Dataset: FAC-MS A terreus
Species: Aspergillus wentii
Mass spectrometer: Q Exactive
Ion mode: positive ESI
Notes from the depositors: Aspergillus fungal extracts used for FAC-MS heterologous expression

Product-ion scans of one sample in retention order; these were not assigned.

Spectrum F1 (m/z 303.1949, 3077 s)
mass         Abundance
-------------------------
270.1970     100
217.1217     76
255.1736     25
271.2003     17
286.1918     10
218.1249     9
197.1320     8
228.1505     6
243.1374     5
285.1841     5
229.1217     4
256.1772     4
215.1061     4
230.1298     3

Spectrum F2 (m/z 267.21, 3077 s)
mass         Abundance
-------------------------
98.9844      100
197.0957     18
267.2101     14
197.1320     9
211.1477     4
183.1165     4
171.1164     3
253.1581     3
211.1112     3
157.1009     3
95.0858      2
198.0989     2

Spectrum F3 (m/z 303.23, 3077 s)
mass         Abundance
-------------------------
270.1970     100
217.1217     77
255.1736     23
271.2003     22
286.1918     11
218.1250     11
197.1320     9
228.1504     6
229.1217     5
285.1841     5
243.1374     5
256.1768     4
215.1062     4
230.1298     4

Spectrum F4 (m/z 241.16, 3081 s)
mass         Abundance
-------------------------
171.0801     100
200.2005     83
241.1582     45
172.0834     9
201.2039     8
185.0958     8
185.1321     5
83.0860      5
95.0859      4
103.0756     4
171.1166     4
59.0499      4
201.1021     3
223.1477     3

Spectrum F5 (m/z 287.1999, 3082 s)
mass         Abundance
-------------------------
231.1374     100
217.1218     72
287.1998     71
245.1530     30
232.1407     15
218.1251     11
161.0593     6
175.0750     5
246.1564     4
268.2134     3
175.1113     3
121.1011     3
269.1893     2
93.0702      2

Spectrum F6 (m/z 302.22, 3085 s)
mass         Abundance
-------------------------
270.1969     100
217.1216     72
197.1319     24
255.1735     23
286.1918     11
267.2099     9
183.1163     7
285.2202     6
211.1474     6
97.1013      5
228.1504     5
285.1841     5
229.1216     5
133.1009     5

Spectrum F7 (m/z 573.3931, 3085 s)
mass         Abundance
-------------------------
231.1373     100
287.1997     96
217.1217     64
245.1530     27
288.2030     13
269.1892     10
232.1407     9
218.1252     5
161.0593     4
175.0750     3
246.1566     3
205.1219     2

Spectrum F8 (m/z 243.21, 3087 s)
mass         Abundance
-------------------------
173.0956     100
243.2098     19
174.0989     11
172.0833     9
187.1113     9
95.0857      8
201.2038     5
81.0703      4
173.1319     4
171.0801     4
109.1012     3
187.1477     3
225.1630     3
159.1163     3

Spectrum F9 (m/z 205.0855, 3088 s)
mass         Abundance
-------------------------
149.0229     100
163.0748     16
83.0495      16
107.0856     11
57.0706      7
150.0263     5
87.0443      5
187.1474     5
95.0858      4
121.1009     4
159.1163     4
205.0851     3
135.1164     3
149.1320     3

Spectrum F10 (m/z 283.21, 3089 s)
mass         Abundance
-------------------------
213.0904     100
214.0938     12
265.1943     8
227.1061     8
269.0802     6
265.1579     6
223.1475     5
95.0858      5
209.1320     4
239.1787     4
195.1164     4
255.2101     4
83.0860      3
241.1582     3

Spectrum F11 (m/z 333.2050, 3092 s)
mass         Abundance
-------------------------
301.1789     100
268.1814     55
253.1579     36
302.1822     17
231.1373     9
269.1852     9
215.1061     8
241.1581     8
287.1997     7
254.1613     6
315.1939     5
217.1217     5
81.0703      5
297.1839     4

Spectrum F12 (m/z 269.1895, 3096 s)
mass         Abundance
-------------------------
269.1893     100
199.1113     38
213.1269     16
227.1425     10
157.0645     9
171.0800     5
200.1145     5
228.2316     3
255.1740     3
241.1582     3
215.1429     3
185.0957     3
253.1582     2
214.1308     2

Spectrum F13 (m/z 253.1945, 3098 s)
mass         Abundance
-------------------------
183.1165     100
253.1944     24
184.1197     12
197.1321     10
155.0851     3
169.1010     3
211.1477     3
141.0695     3

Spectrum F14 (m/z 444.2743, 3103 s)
mass         Abundance
-------------------------
240.0861     100
222.0756     37
208.0601     28
69.0705      8
81.0704      8
241.0895     8
95.0858      6
194.0444     6
161.1322     5
107.0857     4
83.0860      4
121.1012     3
109.1013     3
223.0792     3

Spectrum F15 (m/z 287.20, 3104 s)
mass         Abundance
-------------------------
231.1375     100
287.1999     76
217.1219     72
245.1531     30
232.1408     14
218.1252     9
161.0594     6
175.0750     5
246.1564     5

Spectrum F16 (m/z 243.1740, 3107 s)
mass         Abundance
-------------------------
173.0959     100
243.1739     98
201.2039     12
225.1634     12
174.0992     11
187.1115     10
95.0859      9
81.0704      5
109.1013     5
183.1165     5
225.1271     4
83.0859      4
173.1320     3
201.1019     3

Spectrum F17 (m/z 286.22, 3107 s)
mass         Abundance
-------------------------
231.1375     100
217.1219     74
245.1531     32
159.1165     8
267.2101     7
161.0594     6
175.0751     6
197.1322     4
95.0859      4
229.1220     4
215.1064     4
109.1014     4
107.0857     4
81.0704      4

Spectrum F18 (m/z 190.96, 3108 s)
mass         Abundance
-------------------------
108.9043     100
149.9304     87
149.0230     34
150.0263     4
59.0498      4
190.9568     3
167.9409     3
106.9046     2

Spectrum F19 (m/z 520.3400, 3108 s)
mass         Abundance
-------------------------
184.0730     100
104.1072     50
86.0969      11
300.1223     5
185.0766     4
95.0858      3
105.0701     3
60.0814      3
124.9998     3
233.1644     2
120.0808     2
109.1012     2
267.1487     2
107.0856     2

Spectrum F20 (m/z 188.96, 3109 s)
mass         Abundance
-------------------------
106.9047     100
147.9308     94
149.0230     17
188.9573     4
165.9413     3

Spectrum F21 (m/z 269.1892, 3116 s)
mass         Abundance
-------------------------
269.1894     100
199.1114     42
213.1270     13
157.0646     9
227.1426     9
171.0801     6
200.1147     5
215.1428     3
228.2318     3
241.1582     3
185.0959     2
83.0860      2
81.0704      2
121.1012     2

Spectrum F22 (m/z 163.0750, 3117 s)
mass         Abundance
-------------------------
105.0336     100
163.0749     44
89.0601      11
57.0706      5
106.0370     5
101.0549     2
55.0550      2

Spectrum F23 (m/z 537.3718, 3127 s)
mass         Abundance
-------------------------
269.1892     100
270.1925     15
199.1112     11
213.1268     3
227.1425     3
157.0644     2

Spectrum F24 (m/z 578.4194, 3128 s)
mass         Abundance
-------------------------
269.1891     100
270.1925     13
199.1112     13
213.1268     4
227.1424     4
157.0644     3

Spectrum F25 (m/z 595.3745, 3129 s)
mass         Abundance
-------------------------
291.1710     100
309.1815     70
292.1745     13
269.1891     11
310.1848     8
81.0703      6
270.1923     3
95.0857      3
285.1841     3
184.0729     2
199.1111     2

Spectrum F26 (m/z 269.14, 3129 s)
mass         Abundance
-------------------------
199.1112     100
213.1268     33
157.0644     25
227.1424     20
171.0800     15
200.1145     9
215.1427     8
185.0957     6
241.1580     5
145.0644     4
214.1338     4
83.0859      3
228.1510     3
254.1658     3

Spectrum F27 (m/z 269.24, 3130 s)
mass         Abundance
-------------------------
199.1113     100
213.1269     32
157.0645     22
227.1425     20
171.0801     13
200.1146     12
215.1427     8
185.0958     6
241.1581     5
214.1312     4
228.1478     4
189.1270     3
145.0645     3
83.0860      3

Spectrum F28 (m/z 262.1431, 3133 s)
mass         Abundance
-------------------------
262.1430     100
161.0957     13
221.1166     1
95.0858      1
162.0989     1
81.0703      1
175.1111     1
107.0855     1
247.1194     1
206.0802     1
221.1895     1
133.1009     1
109.1011     1

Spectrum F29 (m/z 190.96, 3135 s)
mass         Abundance
-------------------------
108.9043     100
149.9304     94
149.0231     16
190.9568     5
167.9410     2
106.9047     2
150.0263     2

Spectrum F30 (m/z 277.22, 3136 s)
mass         Abundance
-------------------------
235.1686     100
157.0492     17
236.1719     13
115.0389     4
179.1062     3
129.0181     3
93.0702      3
57.0706      2
133.0493     2
